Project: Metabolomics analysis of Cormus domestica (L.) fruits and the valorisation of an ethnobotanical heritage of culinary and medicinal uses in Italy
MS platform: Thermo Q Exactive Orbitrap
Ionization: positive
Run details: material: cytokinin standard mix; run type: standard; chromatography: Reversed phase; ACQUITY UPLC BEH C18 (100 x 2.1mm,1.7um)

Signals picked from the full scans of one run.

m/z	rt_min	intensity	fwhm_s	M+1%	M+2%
157.0018	11.59	3.0e5	9	-	-
349.2346	11.59	3.8e5	56	-	-
388.3547	11.59	2.9e5	1	-	-
141.9583	11.60	1.2e6	2	-	-
128.0703	11.60	3.4e5	10	-	-
832.8207	11.60	2.7e5	4	-	-
389.3966	11.60	2.7e5	3	-	-
158.0866	11.60	3.0e5	7	-	-
135.9997	11.60	3.0e5	3	-	-
368.3883	11.61	1.5e6	2	-	-
390.3703	11.61	1.1e6	2	-	-
149.0230	11.62	2.1e6	3	-	-
437.3598	11.62	6.8e5	2	-	-
205.0861	11.62	4.3e5	61	-	-
333.0485	11.62	3.6e5	25	-	-
221.9377	11.62	2.8e5	4	-	-
887.7299	11.63	2.8e5	5	-	-
149.0230	11.63	1.6e6	2	-	-
162.9915	11.63	9.8e5	5	-	-
153.0520	11.63	3.5e5	3	-	-
141.0909	11.63	3.2e5	9	-	-
104.0704	11.63	3.0e5	5	-	-
287.1325	11.64	3.5e5	28	-	-
379.2450	11.64	3.2e5	38	-	-
619.5264	11.64	3.2e5	3	-	-
622.8414	11.64	2.9e5	7	-	-
89.9608	11.64	2.8e5	6	-	-
310.8670	11.64	2.7e5	6	-	-
141.9583	11.65	1.0e6	1	-	-
394.4040	11.65	6.5e5	3	-	-
165.0882	11.65	3.2e5	10	-	-
311.1827	11.65	3.2e5	16	-	-
298.1997	11.65	3.1e5	4	-	-
162.9498	11.65	2.8e5	3	-	-
257.1357	11.65	2.8e5	12	-	-
147.0501	11.65	2.8e5	3	-	-
416.3860	11.65	5.2e5	2	-	-
124.9722	11.66	3.1e5	9	-	-
430.2430	11.66	2.9e5	6	-	-
517.3703	11.66	3.6e5	13	-	-
225.0342	11.67	9.9e5	56	-	-
273.1670	11.67	5.9e5	138	-	-
351.2502	11.67	4.4e5	57	-	-
243.2873	11.67	3.7e5	2	-	-
265.1408	11.67	3.2e5	3	-	-
575.4118	11.67	3.2e5	6	-	-
172.0942	11.67	3.3e5	18	-	-
523.6002	11.67	3.1e5	21	-	-
174.9828	11.67	3.0e5	5	-	-
128.9887	11.67	2.7e5	17	-	-
141.9584	11.68	9.8e5	7	-	-
135.9997	11.68	3.3e5	21	-	-
143.0314	11.68	2.9e5	2	-	-
218.9196	11.68	2.7e5	5	-	-
133.0396	11.69	3.3e5	4	-	-
289.1772	11.69	3.3e5	21	-	-
83.0102	11.69	3.0e5	8	-	-
116.9903	11.70	5.0e5	6	-	-
409.3284	11.70	7.9e5	2	-	-
501.3756	11.70	3.4e5	23	-	-
120.0195	11.70	3.2e5	12	-	-
262.9159	11.70	3.0e5	12	-	-
117.1466	11.70	2.8e5	5	-	-
376.8553	11.71	3.4e5	11	-	-
262.9923	11.71	3.3e5	12	-	-
116.9718	11.71	2.9e5	4	-	-
271.0398	11.71	2.9e5	3	-	-
469.3284	11.71	1.6e6	2	30	-
190.0385	11.71	4.8e5	108	-	-
211.1299	11.72	3.5e5	35	-	-
271.1514	11.72	3.2e5	9	-	-
125.0959	11.72	2.8e5	7	-	-
615.1392	11.72	1.5e6	2	62	-
94.0650	11.72	3.1e5	7	-	-
654.2099	11.73	1.0e6	2	55	-
196.0138	11.73	2.9e5	4	-	-
162.9915	11.74	9.8e5	7	-	-
638.2153	11.74	8.0e5	2	-	-
167.0674	11.74	3.2e5	9	-	-
163.0598	11.74	2.9e5	4	-	-
917.7187	11.74	3.9e5	7	-	-
199.0576	11.74	3.2e5	15	-	-
125.1072	11.74	2.8e5	13	-	-
477.3914	11.75	4.3e5	2	-	-
571.3872	11.75	3.1e5	2	-	-
297.0492	11.75	3.9e5	13	-	-
128.0701	11.75	3.0e5	2	-	-
203.0590	11.76	5.4e5	9	-	-
295.1515	11.76	4.1e5	44	-	-
249.1094	11.76	3.1e5	2	-	-
269.1721	11.76	3.0e5	21	-	-
281.1358	11.76	4.1e5	13	-	-
631.5744	11.77	1.5e6	2	41	-
659.5215	11.77	9.4e5	4	42	-
172.9877	11.77	7.0e5	19	-	-
691.5476	11.77	6.2e5	5	41	-
116.9908	11.77	4.8e5	2	-	-
379.2452	11.77	3.5e5	16	-	-
449.3953	11.78	4.6e5	2	-	-
599.4279	11.78	4.2e5	1	-	-
619.5268	11.78	3.6e5	4	-	-
203.0610	11.78	3.1e5	3	-	-
162.0300	11.78	3.4e5	10	-	-
306.8944	11.78	3.2e5	9	-	-
162.9498	11.78	2.7e5	5	-	-
162.9914	11.79	8.5e5	1	-	-
365.1055	11.80	2.9e5	4	-	-
165.0882	11.80	2.9e5	6	-	-
689.5321	11.80	3.9e5	2	-	-
167.0675	11.80	3.3e5	6	-	-
132.1017	11.80	2.9e5	14	-	-
141.9583	11.81	1.0e6	2	-	-
631.4904	11.81	4.7e5	2	-	-
315.8866	11.81	3.6e5	21	-	-
155.0315	11.81	3.6e5	5	-	-
517.3705	11.81	3.1e5	3	-	-
296.2195	11.81	2.8e5	3	-	-
153.0520	11.81	3.2e5	19	-	-
149.0183	11.82	6.7e5	6	-	-
215.0522	11.82	3.1e5	26	-	-
136.9694	11.82	2.8e5	2	-	-
334.9145	11.82	2.7e5	2	-	-
408.9187	11.83	5.1e5	97	-	-
575.4121	11.83	3.3e5	16	-	-
167.9880	11.83	2.7e5	5	-	-
149.0063	11.84	9.0e5	36	-	-
305.2641	11.84	4.1e5	2	-	-
150.9687	11.84	3.6e5	37	-	-
202.1799	11.84	3.5e5	34	-	-
389.3968	11.84	3.1e5	4	-	-
425.2875	11.84	3.1e5	10	-	-
265.1408	11.84	3.1e5	7	-	-
257.1358	11.84	3.0e5	3	-	-
657.5057	11.84	1.3e6	3	41	-
645.5425	11.84	6.1e5	5	42	-
289.1772	11.84	3.2e5	4	-	-
152.0083	11.84	3.0e5	4	-	-
128.0700	11.84	2.9e5	3	-	-
652.8249	11.84	2.8e5	4	-	-
311.1462	11.84	2.7e5	3	-	-
141.9584	11.85	1.0e6	8	-	-
116.9903	11.85	5.2e5	3	-	-
117.1466	11.85	3.1e5	8	-	-
440.8689	11.85	3.0e5	18	-	-
331.2166	11.85	3.9e5	41	-	-
235.9098	11.85	3.8e5	53	-	-
141.0909	11.85	3.1e5	4	-	-
149.0230	11.86	1.8e6	12	-	-
265.1795	11.86	3.7e5	12	-	-
363.9293	11.86	2.8e5	7	-	-
172.0942	11.86	3.5e5	4	-	-
133.0395	11.86	3.3e5	4	-	-
262.9924	11.86	3.2e5	13	-	-
74.0680	11.86	2.8e5	5	-	-
159.0157	11.87	4.2e5	9	-	-
310.8670	11.87	3.3e5	14	-	-
313.9563	11.87	3.2e5	4	-	-
367.2453	11.87	3.1e5	3	-	-
157.0018	11.87	2.8e5	4	-	-
131.0014	11.88	3.9e5	56	-	-
230.9660	11.88	3.6e5	55	-	-
381.2973	11.88	3.2e5	3	-	-
162.9915	11.88	1.2e6	11	-	-
116.9907	11.88	5.1e5	5	-	-
267.1200	11.89	4.1e5	56	-	-
315.1777	11.89	3.8e5	31	-	-
333.0485	11.89	3.7e5	15	-	-
298.1995	11.89	3.2e5	13	-	-
128.0702	11.89	3.2e5	3	-	-
196.0137	11.89	2.8e5	9	-	-
149.0182	11.90	7.2e5	5	-	-
132.1017	11.90	3.3e5	4	-	-
212.9353	11.90	3.0e5	4	-	-
299.1464	11.90	3.6e5	26	-	-
128.9887	11.90	3.1e5	4	-	-
622.8420	11.90	2.8e5	4	-	-
218.9197	11.91	3.4e5	16	-	-
221.9377	11.91	3.1e5	13	-	-
257.1357	11.91	3.0e5	5	-	-
243.2872	11.91	2.9e5	5	-	-
125.1072	11.91	2.8e5	4	-	-
149.0068	11.91	1.1e6	25	-	-
259.0938	11.91	5.1e5	55	-	-
297.2400	11.91	3.5e5	7	-	-
286.9588	11.91	3.5e5	7	-	-
202.9458	11.91	3.2e5	6	-	-
104.1069	11.91	3.1e5	6	-	-
175.0575	11.91	2.7e5	5	-	-
712.2340	11.92	6.5e5	2	-	-
713.2348	11.92	4.8e5	2	-	-
287.1325	11.92	3.3e5	10	-	-
689.1579	11.93	1.2e6	2	53	44
211.1300	11.93	3.9e5	13	-	-
365.1055	11.93	3.1e5	3	-	-
238.8837	11.93	3.1e5	3	-	-
125.0959	11.93	2.9e5	3	-	-
172.0942	11.93	2.9e5	3	-	-
476.9066	11.93	2.7e5	2	-	-
396.4196	11.94	8.0e5	2	-	-
418.4016	11.94	6.0e5	2	-	-
